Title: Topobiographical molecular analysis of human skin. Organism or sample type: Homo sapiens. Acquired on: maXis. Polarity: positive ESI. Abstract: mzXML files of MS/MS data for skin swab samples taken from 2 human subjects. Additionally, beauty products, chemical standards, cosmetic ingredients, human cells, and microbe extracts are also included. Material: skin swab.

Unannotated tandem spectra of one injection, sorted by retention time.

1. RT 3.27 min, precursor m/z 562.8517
# Product m/z	Rel. Int.
133.0843	25
177.1099	14
305.1572	12
349.1801	18
393.2051	30
437.2364	21
481.2646	14
545.3118	22
553.8304	55
554.3297	38
556.3052	100
556.8087	42
557.3052	12
562.8437	17

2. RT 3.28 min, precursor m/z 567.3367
# Product m/z	Rel. Int.
111.0424	19
133.0845	63
177.1088	24
287.1495	23
294.1667	18
327.1969	17
437.2298	22
556.3093	66
556.8123	33
557.3083	25
564.2844	20
564.8206	100
565.3186	72
565.8195	30

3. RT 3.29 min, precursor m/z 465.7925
# Product m/z	Rel. Int.
133.0856	12
177.1094	9
230.1126	5
393.2086	5
437.2356	9
448.2575	12
448.7595	7
456.7716	72
457.2755	42
457.7731	18
459.2488	100
459.7531	27
460.2522	10
465.7862	24

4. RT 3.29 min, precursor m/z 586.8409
# Product m/z	Rel. Int.
133.0845	26
177.1099	12
261.1290	18
349.1800	15
393.2076	15
567.3295	19
575.8412	71
576.3443	40
576.8438	19
578.3219	100
578.8224	52
579.3249	20
584.3576	66
584.8588	63

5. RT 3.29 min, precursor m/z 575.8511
# Product m/z	Rel. Int.
133.0848	34
137.0563	10
177.1110	20
239.1488	9
243.1209	9
349.1794	12
365.1324	13
393.2071	14
437.2429	11
481.2643	9
556.3021	9
567.3295	100
567.8309	59
568.3297	20

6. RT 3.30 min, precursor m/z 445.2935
# Product m/z	Rel. Int.
133.0850	17
177.1109	13
221.1365	6
295.6893	7
428.2607	28
428.7614	11
436.7742	100
437.2356	9
437.2750	44
437.7788	12
439.2525	92
439.7544	33
440.2534	7
445.2868	39

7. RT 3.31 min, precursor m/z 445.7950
# Product m/z	Rel. Int.
133.0850	28
177.1108	9
188.1038	7
254.1427	10
265.1619	6
276.1518	8
428.2609	32
428.7630	11
436.7753	96
437.2742	50
437.7770	13
439.2537	100
439.7534	35
440.2553	14

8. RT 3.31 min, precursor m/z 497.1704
# Product m/z	Rel. Int.
99.0418	13
125.0605	10
146.0966	9
151.0379	100
154.0595	12
169.0474	38
177.1078	11
185.0800	29
253.0665	18
275.0965	9
295.0803	20
313.0897	33
494.2386	14
494.2798	10

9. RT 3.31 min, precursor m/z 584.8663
# Product m/z	Rel. Int.
133.0861	23
177.1112	15
217.1031	16
261.1288	18
349.1816	19
437.2365	23
481.2585	17
567.3268	20
575.8438	77
576.3441	44
576.8508	24
578.3212	100
578.8220	46
579.3256	21

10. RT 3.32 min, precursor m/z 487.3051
# Product m/z	Rel. Int.
99.0438	6
133.0849	12
177.1111	7
274.1402	5
437.2327	6
470.2700	17
470.7738	10
478.7844	85
479.2871	36
479.7890	16
481.2632	81
481.7624	41
482.2653	8
487.2988	100

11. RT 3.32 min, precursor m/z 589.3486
# Product m/z	Rel. Int.
133.0850	12
261.1273	4
287.1475	3
393.2064	3
437.2344	4
481.2581	4
578.3218	11
578.8196	10
579.3237	4
586.3013	6
586.8306	27
587.3355	17
587.8397	9
589.3403	100

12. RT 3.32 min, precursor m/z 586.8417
# Product m/z	Rel. Int.
133.0854	50
177.1106	29
239.1492	14
393.2099	16
437.2340	17
545.3129	14
567.3307	13
575.8433	31
576.3466	33
578.3216	63
578.8235	31
584.3579	34
584.8588	40
586.8342	100

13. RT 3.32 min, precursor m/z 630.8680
# Product m/z	Rel. Int.
133.0857	10
217.1075	5
261.1293	5
349.1798	9
437.2338	11
481.2598	5
525.2889	5
619.8699	18
620.3712	16
622.3467	17
622.8488	12
628.3857	34
628.8823	22
630.8595	100

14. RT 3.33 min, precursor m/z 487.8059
# Product m/z	Rel. Int.
133.0862	18
177.1110	10
393.2090	5
437.2318	5
470.2738	14
470.7708	10
478.7840	100
479.2883	51
479.7899	20
481.2619	89
481.7657	41
482.2660	17
482.7676	6
487.8002	45

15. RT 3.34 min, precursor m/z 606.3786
# Product m/z	Rel. Int.
133.0849	18
261.1299	17
305.1548	13
349.1808	11
393.2078	15
437.2361	20
481.2621	17
597.8558	67
598.3560	41
598.8610	21
600.3346	75
600.8353	35
601.3389	12
606.3695	100

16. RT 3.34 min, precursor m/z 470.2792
# Product m/z	Rel. Int.
133.0852	26
177.1111	26
219.1216	17
221.1369	13
450.2752	12
458.7892	44
459.2889	26
459.7835	15
461.2659	79
461.7654	45
462.2708	13
467.3011	22
467.7992	14
470.2734	100

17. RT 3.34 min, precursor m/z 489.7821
# Product m/z	Rel. Int.
133.0865	22
177.1103	13
349.1785	10
437.2367	11
470.2666	20
478.7822	47
479.2819	25
479.7852	23
481.2589	55
481.7633	44
482.2679	15
487.2964	27
487.7975	24
489.7768	100

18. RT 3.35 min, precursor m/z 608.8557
# Product m/z	Rel. Int.
133.0845	56
177.1112	20
305.1573	15
393.2101	20
437.2327	19
481.2619	23
597.8549	76
598.3549	42
598.8564	18
600.3317	100
600.8370	49
601.3318	16
606.3701	91
606.8701	72

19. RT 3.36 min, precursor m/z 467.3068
# Product m/z	Rel. Int.
133.0844	23
177.1114	23
221.1365	10
265.1624	12
450.2747	32
450.7739	11
458.7871	100
459.2484	18
459.2899	51
459.7565	11
459.7922	12
461.2633	81
461.7659	43
462.2733	10

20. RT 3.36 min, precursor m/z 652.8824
# Product m/z	Rel. Int.
133.0855	29
177.1111	14
287.1487	15
393.2085	14
437.2328	24
481.2579	20
525.2849	26
641.8784	37
642.3823	32
644.3620	48
644.8621	35
645.3608	22
650.3943	100
650.8967	72

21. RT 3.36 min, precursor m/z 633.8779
# Product m/z	Rel. Int.
133.0854	20
261.1292	11
305.1570	9
393.2079	14
437.2329	16
481.2573	14
622.3461	42
622.8466	36
623.3468	19
630.3284	19
630.8567	100
631.3585	99
631.8607	46
632.3662	17

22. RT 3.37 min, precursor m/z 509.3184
# Product m/z	Rel. Int.
133.0858	27
221.1358	13
305.1585	10
435.2210	10
437.2376	14
492.2872	23
492.7863	9
500.7975	100
501.2992	66
501.8022	13
502.3039	12
503.2765	77
503.7771	29
504.2750	11

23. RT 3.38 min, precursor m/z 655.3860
# Product m/z	Rel. Int.
133.0853	29
221.1358	9
327.1998	9
331.1757	11
349.1812	10
371.2265	12
393.2057	10
569.3112	11
644.3629	49
644.8570	19
652.3412	33
652.8691	100
653.3737	93
653.8735	49

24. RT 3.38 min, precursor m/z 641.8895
# Product m/z	Rel. Int.
111.0444	8
133.0847	18
177.1101	7
287.1496	6
437.2332	7
481.2597	5
630.3285	6
633.3701	15
633.8649	12
634.3749	8
638.8445	6
639.3423	7
640.3583	6
641.8821	100

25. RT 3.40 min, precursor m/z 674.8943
# Product m/z	Rel. Int.
133.0851	35
177.1106	22
349.1830	13
393.2096	11
437.2347	22
481.2585	15
525.2881	14
663.8925	33
664.3981	19
664.8967	14
666.3742	23
666.8775	17
672.4091	64
672.9088	100

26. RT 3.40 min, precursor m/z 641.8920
# Product m/z	Rel. Int.
111.0425	3
133.0844	13
177.1100	3
217.1030	2
283.1763	4
305.1558	4
349.1823	3
393.2080	3
437.2349	4
481.2606	3
633.3717	19
633.8690	13
634.3730	4
641.8829	100

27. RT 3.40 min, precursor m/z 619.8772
# Product m/z	Rel. Int.
133.0843	100
219.1213	18
265.1576	15
283.1725	15
305.1554	17
349.1813	17
371.2226	16
393.2044	18
437.2397	43
481.2625	20
611.3542	55
611.8561	58
612.3625	19
618.3465	19

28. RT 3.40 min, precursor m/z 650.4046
# Product m/z	Rel. Int.
133.0850	17
177.1129	8
305.1553	7
349.1831	7
393.2080	6
437.2348	9
481.2597	6
633.8724	7
641.8816	30
642.3831	16
642.8862	10
644.3582	22
644.8621	9
650.3956	100

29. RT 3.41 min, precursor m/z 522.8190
# Product m/z	Rel. Int.
111.0435	20
122.0645	17
133.0853	77
177.1120	45
199.0918	24
219.1219	22
221.1358	24
265.1576	23
329.1827	18
340.1766	24
359.7136	21
514.2980	100
514.7994	32
515.3030	19

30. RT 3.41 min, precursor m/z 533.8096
# Product m/z	Rel. Int.
99.0447	7
133.0850	26
177.1074	8
221.1385	12
437.2380	9
514.7928	9
522.8110	59
523.3123	35
523.8198	17
525.2870	65
525.7920	26
526.2899	17
531.3235	100
531.8250	67

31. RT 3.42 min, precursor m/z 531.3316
# Product m/z	Rel. Int.
133.0859	14
137.0586	9
349.1798	6
393.2082	8
435.2204	9
482.2702	6
522.8115	65
523.3096	24
523.8105	13
524.3141	10
525.2877	43
525.7901	9
529.2614	9
531.3252	100

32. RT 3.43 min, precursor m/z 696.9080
# Product m/z	Rel. Int.
133.0845	22
177.1090	7
287.1454	5
305.1545	6
349.1843	7
393.2062	6
437.2367	7
481.2596	10
685.9067	11
686.4099	8
688.3837	8
694.4194	56
694.9194	45
696.8978	100

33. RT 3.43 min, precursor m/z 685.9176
# Product m/z	Rel. Int.
133.0853	21
177.1112	13
221.1356	6
437.2403	6
481.2563	7
655.8576	7
677.3972	15
677.8885	6
682.3429	15
682.8613	17
683.3594	12
683.8785	10
684.3414	8
685.9083	100

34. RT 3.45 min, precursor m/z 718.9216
# Product m/z	Rel. Int.
133.0847	26
287.1480	10
305.1522	10
393.2071	10
437.2357	11
481.2604	14
525.2863	12
707.9225	22
708.4213	15
710.3943	22
710.9009	10
711.4024	8
716.4359	100
716.9379	81

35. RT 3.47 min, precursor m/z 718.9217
# Product m/z	Rel. Int.
133.0859	33
155.0718	8
177.1108	13
393.2082	9
437.2348	16
481.2604	17
569.3114	8
707.9232	20
708.4210	11
708.9200	8
710.3982	9
716.4360	74
716.9378	62
718.9113	100

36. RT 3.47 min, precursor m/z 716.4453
# Product m/z	Rel. Int.
133.0844	100
134.0880	37
177.1117	74
239.1483	47
349.1807	54
393.2081	68
437.2328	53
481.2596	80
569.3160	50
707.9150	73
708.4208	54
710.3994	43
710.9069	39
714.4247	40

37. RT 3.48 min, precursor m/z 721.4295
# Product m/z	Rel. Int.
133.0849	13
177.1119	5
305.1553	5
349.1823	5
393.2072	6
437.2338	8
481.2579	4
525.2867	6
710.4000	13
710.8979	12
718.3835	20
718.9131	100
719.4154	67
719.9148	35

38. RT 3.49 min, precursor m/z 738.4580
# Product m/z	Rel. Int.
133.0845	19
177.1100	9
327.1985	6
375.1999	7
393.2050	7
481.2615	14
482.2616	6
525.2846	16
569.3161	9
613.3271	6
729.9344	11
730.4368	8
732.4089	6
738.4495	100

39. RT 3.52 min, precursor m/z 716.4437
# Product m/z	Rel. Int.
133.0846	54
177.1112	16
305.1540	12
349.1812	8
393.2081	16
437.2347	10
481.2596	15
525.2866	12
569.3134	12
707.9230	19
708.4246	16
708.9326	7
710.8984	12
716.4363	100

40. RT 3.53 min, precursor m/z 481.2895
# Product m/z	Rel. Int.
113.0585	9
133.0848	100
177.1105	51
195.1215	24
221.1364	20
239.1483	25
265.1634	13
283.1737	30
314.1836	12
327.2001	25
331.1766	15
371.2267	30
415.2512	20
459.2804	24

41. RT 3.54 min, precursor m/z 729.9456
# Product m/z	Rel. Int.
133.0849	12
155.0682	3
177.1116	10
239.1475	4
243.1232	3
283.1754	3
349.1830	4
437.2326	4
481.2611	5
525.2885	5
569.3098	3
721.4162	5
721.9203	4
729.9346	100

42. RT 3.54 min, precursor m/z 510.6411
# Product m/z	Rel. Int.
133.0847	100
177.1117	51
221.1365	32
283.1748	33
327.2010	33
371.2259	33
415.2521	35
459.2756	29
501.9705	19
503.2881	33
503.6152	28
507.3084	20
508.6022	20
508.9594	56

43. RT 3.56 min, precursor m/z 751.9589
# Product m/z	Rel. Int.
131.0691	2
133.0851	21
177.1120	6
199.0939	3
283.1731	3
349.1803	3
375.2061	3
393.2040	3
437.2324	3
743.4307	2
743.9337	3
744.4382	3
748.9145	3
751.9506	100

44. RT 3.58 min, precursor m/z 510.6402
# Product m/z	Rel. Int.
133.0853	100
177.1125	44
195.1215	34
221.1381	21
239.1493	37
265.1631	17
283.1732	28
327.2014	24
371.2244	32
415.2501	33
459.2806	33
463.2511	19
503.2940	20
508.9556	30

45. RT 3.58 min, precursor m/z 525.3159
# Product m/z	Rel. Int.
133.0842	85
177.1103	36
371.2264	24
415.2533	33
437.2350	40
516.3091	56
517.9614	69
518.2961	43
518.6299	28
521.9843	34
522.3179	48
522.6542	32
523.2794	29
523.6335	100

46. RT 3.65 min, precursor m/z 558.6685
# Product m/z	Rel. Int.
133.0854	98
177.1105	62
393.2068	41
481.2628	56
525.2887	53
545.6586	41
547.6489	48
551.3338	72
552.9828	86
553.3224	97
554.6412	68
554.9777	76
555.3254	68
558.6605	100

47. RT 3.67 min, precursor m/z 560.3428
# Product m/z	Rel. Int.
133.0852	100
177.1099	67
221.1376	31
349.1797	31
437.2339	52
481.2643	39
525.2915	38
547.6445	29
552.9864	34
553.3240	45
554.6544	70
554.9890	81
555.6437	30
558.6594	29

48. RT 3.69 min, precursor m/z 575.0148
# Product m/z	Rel. Int.
133.0851	71
137.0585	28
305.1572	26
481.2646	28
525.2841	41
561.9869	26
566.3391	31
567.6647	54
568.0042	77
568.6611	29
569.3235	100
569.6672	43
569.9878	55
573.3380	75

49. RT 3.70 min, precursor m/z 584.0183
# Product m/z	Rel. Int.
133.0844	40
177.1115	17
239.1485	10
283.1756	13
327.1982	13
415.2569	14
525.2792	10
575.0078	19
576.9988	10
580.6833	29
581.0219	19
581.3604	12
582.3376	50
584.0099	100

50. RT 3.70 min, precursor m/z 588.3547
# Product m/z	Rel. Int.
133.0851	67
177.1119	50
349.1747	40
481.2604	43
525.2887	41
569.3146	41
580.6861	53
581.0200	53
582.3369	86
582.6693	78
583.9928	60
584.3296	44
586.3575	42
588.3494	100

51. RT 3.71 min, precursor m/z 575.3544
# Product m/z	Rel. Int.
133.0853	100
177.1110	49
195.1272	38
221.1404	78
283.1718	56
351.2092	36
437.2295	46
481.2638	49
567.9984	68
568.3323	39
569.6699	52
570.0123	37
570.3234	40
573.3293	49

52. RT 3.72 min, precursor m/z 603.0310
# Product m/z	Rel. Int.
133.0853	33
481.2611	32
525.2880	23
569.3170	30
595.3616	46
595.6943	27
597.0118	64
597.3486	43
598.6630	33
599.0048	28
599.3430	32
601.0345	35
601.3715	46
603.0225	100

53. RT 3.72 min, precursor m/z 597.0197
# Product m/z	Rel. Int.
133.0850	100
177.1106	62
239.1501	35
265.1632	28
309.1897	26
327.2042	33
525.2836	27
547.3328	23
584.3463	26
590.0193	25
591.3423	25
591.3485	30
595.3598	65
597.0114	81

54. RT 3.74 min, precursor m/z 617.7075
# Product m/z	Rel. Int.
133.0843	90
177.1114	62
481.2595	46
610.0356	87
610.3669	59
610.7108	42
611.6861	88
612.0206	69
612.3561	40
613.3336	48
613.6753	61
614.0211	40
615.7125	76
616.0475	100

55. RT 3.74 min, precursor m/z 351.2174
# Product m/z	Rel. Int.
125.0934	5
147.1195	7
199.1053	5
206.8576	6
220.0609	8
289.1738	6
316.0786	6
317.2284	8
326.6673	5
332.1520	7
349.1031	6
349.1605	10
349.1991	18
351.2132	100

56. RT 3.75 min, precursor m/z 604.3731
# Product m/z	Rel. Int.
133.0845	100
177.1119	34
265.1658	31
283.1702	29
287.1609	30
481.2574	30
525.2848	51
569.3184	43
597.0015	34
598.6849	35
600.0687	35
602.3329	34
602.6932	52
602.8363	32

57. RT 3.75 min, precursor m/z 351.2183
# Product m/z	Rel. Int.
99.0475	23
143.0723	24
148.0009	23
167.1079	32
195.0972	47
201.1500	25
211.1336	39
231.0965	26
232.0677	25
264.1178	24
320.6832	21
323.1624	22
349.1600	74
349.1958	100

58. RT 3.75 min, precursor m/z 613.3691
# Product m/z	Rel. Int.
133.0839	82
177.1108	62
371.2204	42
393.2064	51
437.2358	52
459.2772	51
525.2870	63
604.3565	50
610.0397	100
610.3722	67
610.7138	50
611.1117	44
611.3513	64
611.6859	85

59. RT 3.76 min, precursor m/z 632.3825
# Product m/z	Rel. Int.
133.0850	69
221.1363	39
437.2379	44
481.2600	55
525.2863	66
569.3074	34
624.7162	80
625.0454	57
625.3853	45
626.3710	100
627.0272	32
628.3573	57
630.3846	81
630.7195	53

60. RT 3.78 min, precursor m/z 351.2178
# Product m/z	Rel. Int.
117.0680	6
127.1116	6
173.1056	5
205.1628	5
211.1314	5
237.2514	5
275.1619	5
278.2176	5
293.1606	6
331.2254	5
331.6742	7
333.1994	5
349.2034	11
351.2137	100

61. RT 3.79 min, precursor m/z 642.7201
# Product m/z	Rel. Int.
133.0841	36
177.1122	33
299.1006	19
347.2005	14
349.1832	16
371.2277	18
421.2814	11
525.2838	15
569.3228	14
639.3929	13
639.7205	13
640.3505	20
641.0375	33
642.7133	100

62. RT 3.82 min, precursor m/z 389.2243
# Product m/z	Rel. Int.
111.1160	8
121.0398	10
125.0360	7
131.0510	8
137.0586	8
168.1068	8
176.0820	8
195.1136	100
196.1176	10
213.1065	8
227.1425	8
293.2147	8
359.2127	8
369.0897	10

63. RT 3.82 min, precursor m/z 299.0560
# Product m/z	Rel. Int.
109.0767	5
158.9761	16
160.9727	11
174.9868	3
176.0378	4
178.0310	3
200.9862	10
202.9830	8
213.0045	3
255.0064	10
257.0025	8
257.2462	5
297.0547	93
299.0517	100

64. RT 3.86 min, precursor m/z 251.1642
# Product m/z	Rel. Int.
105.0347	31
107.0822	30
120.0815	35
127.0714	28
153.0526	27
153.0920	31
168.0707	34
186.1386	27
197.1271	31
203.0892	31
215.0176	32
244.1887	28
249.0185	31
249.1450	100

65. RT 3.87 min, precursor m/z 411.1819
# Product m/z	Rel. Int.
125.0891	4
143.1089	4
155.0712	5
207.1410	4
217.0818	100
218.0851	14
223.0778	11
225.1066	4
240.1142	4
311.1182	8
351.1477	4
373.2112	6
409.1657	4
409.2472	5

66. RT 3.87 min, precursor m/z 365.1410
# Product m/z	Rel. Int.
143.1034	61
166.0894	67
189.1056	64
270.1392	58
277.1343	64
281.0736	58
282.1679	75
289.1436	69
294.2131	64
325.1458	58
331.2037	75
347.1819	81
349.2446	61
363.1840	100

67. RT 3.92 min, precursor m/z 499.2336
# Product m/z	Rel. Int.
102.0720	6
121.0333	6
133.0867	7
138.0590	5
139.0770	6
146.0941	6
171.0791	5
199.0928	5
213.1210	5
254.1396	5
261.1072	100
262.1089	14
263.1170	11
276.1060	5

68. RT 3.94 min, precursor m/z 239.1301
# Product m/z	Rel. Int.
105.0322	36
143.0558	6
143.0724	8
153.0624	6
155.0662	7
163.0745	100
165.0788	10
171.0089	7
177.0224	6
181.1195	6
202.0874	6
216.0947	7
221.1567	6
237.2269	6

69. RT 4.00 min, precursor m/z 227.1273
# Product m/z	Rel. Int.
129.0920	58
130.0561	69
130.1196	64
145.9285	64
148.0133	53
151.1098	100
152.0459	69
153.9567	64
159.9417	53
164.1148	56
173.0979	56
181.9500	58
192.1429	56
211.1327	72

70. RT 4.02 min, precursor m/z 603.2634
# Product m/z	Rel. Int.
206.0981	8
261.1075	29
323.1095	9
329.1845	8
350.2228	8
363.1759	8
365.1357	100
365.2029	10
366.1360	28
367.1441	10
385.1233	12
387.8889	8
520.7739	10
566.2713	10

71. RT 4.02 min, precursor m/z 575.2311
# Product m/z	Rel. Int.
124.0773	11
133.0869	11
171.0975	9
180.0964	9
213.1125	9
259.1787	9
261.1086	36
262.1123	11
334.2176	10
337.1022	100
338.1069	24
354.1217	9
372.2426	11
486.1351	11

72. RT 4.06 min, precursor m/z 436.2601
# Product m/z	Rel. Int.
94.0703	10
111.0418	13
117.0702	17
156.0736	17
213.1081	11
217.1028	13
222.0507	10
245.1399	12
246.0846	10
246.1400	10
262.1382	10
390.1846	10
433.2052	81
434.2109	100

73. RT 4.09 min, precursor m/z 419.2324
# Product m/z	Rel. Int.
111.0804	9
213.1112	45
214.1126	7
227.1264	64
228.1345	8
231.1215	13
245.1372	13
383.2032	24
384.2072	13
387.2373	6
401.2151	100
402.2215	17
403.2166	12
417.2551	7

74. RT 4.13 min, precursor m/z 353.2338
# Product m/z	Rel. Int.
103.0343	42
143.0961	71
151.0960	47
163.1024	44
181.1221	42
199.1503	42
200.0041	47
218.0659	51
259.1655	56
263.0656	47
275.1947	60
288.1268	49
294.1788	47
351.2106	100

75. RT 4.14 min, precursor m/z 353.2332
# Product m/z	Rel. Int.
92.0563	4
109.0633	3
127.1117	4
149.0284	3
163.0847	3
177.0515	3
184.0719	3
207.1152	3
243.1117	4
289.1177	3
318.1961	5
322.2412	4
351.2110	14
353.2289	100

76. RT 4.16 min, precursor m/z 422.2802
# Product m/z	Rel. Int.
217.1457	21
227.1296	20
245.1374	24
263.1434	7
277.2272	7
331.1606	8
369.2253	26
370.2268	10
387.2371	100
388.2444	17
405.2481	9
411.2142	7
419.2398	9
420.2355	9

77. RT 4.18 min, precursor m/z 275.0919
# Product m/z	Rel. Int.
91.0501	63
96.0883	51
99.9838	51
111.1244	56
113.9611	49
149.1328	100
158.9700	49
163.1077	67
187.1463	49
214.1207	74
215.1284	49
217.0808	77
218.0808	49
257.2465	77

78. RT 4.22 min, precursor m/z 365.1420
# Product m/z	Rel. Int.
110.1039	74
116.0698	96
153.0870	81
161.0876	78
173.1003	74
207.0970	93
248.0875	78
255.0151	81
263.0883	78
267.1347	74
284.0847	100
319.1188	85
331.1891	100
363.2090	85

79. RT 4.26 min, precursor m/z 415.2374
# Product m/z	Rel. Int.
101.0961	6
125.0956	9
171.0994	25
189.1084	13
193.1196	5
227.1277	22
263.1205	6
328.9966	6
371.0577	6
373.1594	6
381.2216	5
397.2172	6
404.1766	5
415.2318	100

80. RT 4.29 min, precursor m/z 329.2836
# Product m/z	Rel. Int.
105.0297	17
123.0406	9
149.0575	18
149.0963	9
181.1542	9
182.1124	12
203.0806	9
203.1458	10
217.1597	9
226.2141	100
227.2210	31
230.1607	10
249.2506	10
286.2822	14

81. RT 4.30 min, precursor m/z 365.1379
# Product m/z	Rel. Int.
123.0406	6
125.0890	6
130.0605	6
141.0865	6
147.1171	7
151.0399	6
152.0801	7
162.0682	6
167.0713	7
349.2036	13
363.1797	10
363.2112	8
363.2444	6
365.1346	100

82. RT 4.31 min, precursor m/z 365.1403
# Product m/z	Rel. Int.
106.0346	40
107.0340	46
135.0758	40
165.1299	46
179.1076	42
183.0376	42
189.1588	48
209.0568	42
269.2315	46
273.1834	42
329.2419	44
332.2211	44
345.1769	42
363.2124	100

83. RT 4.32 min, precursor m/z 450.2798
# Product m/z	Rel. Int.
107.0861	6
109.1049	4
189.0490	4
227.1274	76
228.1271	17
230.1336	4
245.0706	4
245.1360	47
246.1371	14
397.2206	21
398.2199	9
415.2311	100
416.2340	31
433.2503	5

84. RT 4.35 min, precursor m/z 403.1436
# Product m/z	Rel. Int.
107.0854	36
213.0514	49
226.0621	36
247.1396	55
260.1162	100
273.0750	39
276.0868	93
283.0561	41
315.0438	52
324.0569	41
343.0449	43
373.0937	77
385.2190	59
401.2399	51

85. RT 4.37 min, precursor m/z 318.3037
# Product m/z	Rel. Int.
105.0379	7
122.0701	5
150.0601	6
160.9918	7
185.0660	7
185.1120	7
223.1273	5
233.1263	5
244.0644	6
248.1502	5
263.1722	5
276.0846	5
305.1783	6
318.2997	100

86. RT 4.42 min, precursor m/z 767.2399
# Product m/z	Rel. Int.
153.1018	4
187.1109	4
212.1151	4
285.1816	5
365.0618	18
395.1075	100
395.2052	6
395.2428	7
396.1103	36
397.1157	12
397.1686	5
411.2340	4
518.7065	4
546.3141	4

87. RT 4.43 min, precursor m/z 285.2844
# Product m/z	Rel. Int.
95.0930	7
110.0748	6
121.1018	10
163.1432	5
167.1055	6
177.1709	5
187.1653	5
205.1799	6
226.2159	100
227.2213	9
252.2099	5
260.0786	6
270.2412	20
271.2350	7

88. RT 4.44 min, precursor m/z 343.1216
# Product m/z	Rel. Int.
105.0322	24
125.0229	32
133.0650	22
137.0493	16
153.0195	63
163.0737	100
164.0771	29
181.0116	33
211.1311	22
214.0604	18
285.0741	28
313.0693	54
314.0782	25
328.0930	40

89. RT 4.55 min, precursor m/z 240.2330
# Product m/z	Rel. Int.
105.0311	26
123.0782	8
139.1028	8
150.1348	8
155.1093	11
163.0728	100
164.0807	27
183.1705	9
199.9931	8
203.1771	9
204.0822	10
205.1942	8
223.1347	14
240.2317	71

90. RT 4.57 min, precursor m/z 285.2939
# Product m/z	Rel. Int.
121.1011	5
145.1154	3
149.1312	4
164.1147	3
167.1288	3
205.0461	3
215.0906	3
215.1985	3
240.2313	100
241.2344	23
242.2323	5
243.2256	3
249.1472	3
268.2669	3

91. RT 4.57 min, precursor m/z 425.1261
# Product m/z	Rel. Int.
105.0359	4
149.0600	4
177.0569	5
209.1144	5
240.2260	5
241.2308	4
248.9496	5
275.1257	5
352.0518	4
396.0800	4
410.0984	9
423.2380	4
423.2829	8
425.1204	100
